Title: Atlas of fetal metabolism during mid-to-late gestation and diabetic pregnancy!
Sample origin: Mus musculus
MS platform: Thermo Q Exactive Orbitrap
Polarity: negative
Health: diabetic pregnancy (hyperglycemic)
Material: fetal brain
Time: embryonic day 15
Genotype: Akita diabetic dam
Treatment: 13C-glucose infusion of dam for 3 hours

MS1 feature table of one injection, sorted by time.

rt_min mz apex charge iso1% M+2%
0.44 184.8953 2.3e4 - - -
0.44 182.9814 2.2e4 - - -
0.44 165.9981 1.8e4 - - -
0.49 182.9954 3.4e4 - - -
0.55 182.9916 8.8e4 - - -
0.61 182.8960 1.1e5 - - -
0.66 165.9959 3.3e4 - - -
0.72 166.0646 1.5e4 - - -
0.84 166.1112 2.5e4 - - -
0.95 166.0604 2.2e4 - - -
1.12 183.0296 1.4e5 - - -
1.12 166.1090 3.7e4 - - -
1.18 185.0284 3.1e4 - - -
1.24 154.9457 2.0e4 - - -
1.24 343.0625 1.6e4 - - -
1.29 182.8981 1.3e5 - - -
1.29 182.9561 1.1e5 - - -
1.29 184.8947 3.1e4 - - -
1.29 166.0769 2.6e4 - - -
1.29 106.9422 1.6e4 - - -
1.40 865.5004 1.6e5 1 55 -
1.40 838.5592 1.5e5 - - -
1.40 806.4957 1.3e5 - - -
1.40 808.5101 9.0e4 - - -
1.45 857.5163 2.4e5 1 62 -
1.45 722.5113 1.7e5 1 56 -
1.45 760.5155 1.6e5 - - -
1.45 772.5268 1.5e5 1 78 -
1.45 832.5118 1.4e5 - - -
1.45 469.2485 1.3e5 - - -
1.45 367.3572 1.1e5 - - -
1.45 88.0606 1.0e5 - - -
1.45 739.5088 8.7e4 - - -
1.45 485.9984 8.3e4 - - -
1.45 546.9391 8.0e4 - - -
1.45 681.2946 7.4e4 - - -
1.45 750.5407 7.1e4 - - -
1.45 714.5061 7.1e4 - - -
1.45 335.1517 6.2e4 - - -
1.45 564.3426 6.1e4 - - -
1.45 890.5532 5.7e4 - - -
1.45 77.4770 5.0e4 - - -
1.45 91.2424 4.7e4 - - -
1.45 90.9511 4.4e4 - - -
1.49 255.1904 2.6e5 - - -
1.49 814.5214 2.4e5 1 47 -
1.49 892.5684 2.3e5 1 58 -
1.49 368.2617 2.0e5 - - -
1.49 283.3164 1.9e5 - - -
1.49 470.2555 1.8e5 - - -
1.49 329.2489 1.6e5 - - -
1.49 485.0065 1.5e5 - - -
1.49 894.5824 1.3e5 1 59 -
1.49 421.2250 1.3e5 - - -
1.49 121.3210 1.2e5 - - -
1.49 91.1759 1.0e5 - - -
1.49 283.1412 9.4e4 - - -
1.49 789.5146 8.9e4 - - -
1.49 297.2788 8.9e4 - - -
1.49 335.1855 6.5e4 - - -
1.49 428.2078 5.6e4 - - -
1.49 183.0098 4.6e4 - - -
1.54 265.1474 2.6e5 - - -
1.54 864.5372 2.5e5 1 44 -
1.54 431.1377 2.4e5 1 35 -
1.54 326.2689 2.2e5 - - -
1.54 298.2377 1.9e5 - - -
1.54 331.2634 1.9e5 - - -
1.54 305.2477 1.9e5 - - -
1.54 555.2713 1.5e5 - - -
1.54 280.2978 1.5e5 - - -
1.54 280.2344 1.3e5 - - -
1.54 547.6198 1.1e5 - - -
1.54 774.5414 1.1e5 1 76 45
1.54 313.0779 1.0e5 - - -
1.54 716.5219 9.8e4 1 49 -
1.54 637.3048 9.8e4 - - -
1.54 227.1548 9.4e4 - - -
1.54 359.1443 8.8e4 - - -
1.54 295.1230 8.8e4 - - -
1.54 400.3054 8.6e4 - - -
1.54 275.1677 8.3e4 - - -
1.54 251.2007 8.1e4 - - -
1.54 357.1731 8.1e4 - - -
1.54 336.3263 8.0e4 - - -
1.54 838.5219 8.0e4 - - -
1.54 362.2364 7.1e4 - - -
1.54 277.2167 7.0e4 - - -
1.54 341.1775 6.9e4 - - -
1.54 70.8159 6.8e4 - - -
1.54 267.2325 6.4e4 - - -
1.54 91.0205 6.1e4 - - -
1.54 778.5588 6.0e4 - - -
1.54 87.8372 6.0e4 - - -
1.54 93.6186 5.8e4 - - -
1.54 269.0891 5.5e4 - - -
1.54 91.2873 4.9e4 - - -
1.54 184.8930 4.4e4 - - -
1.54 91.0633 3.7e4 - - -
1.59 299.2581 2.0e5 - - -
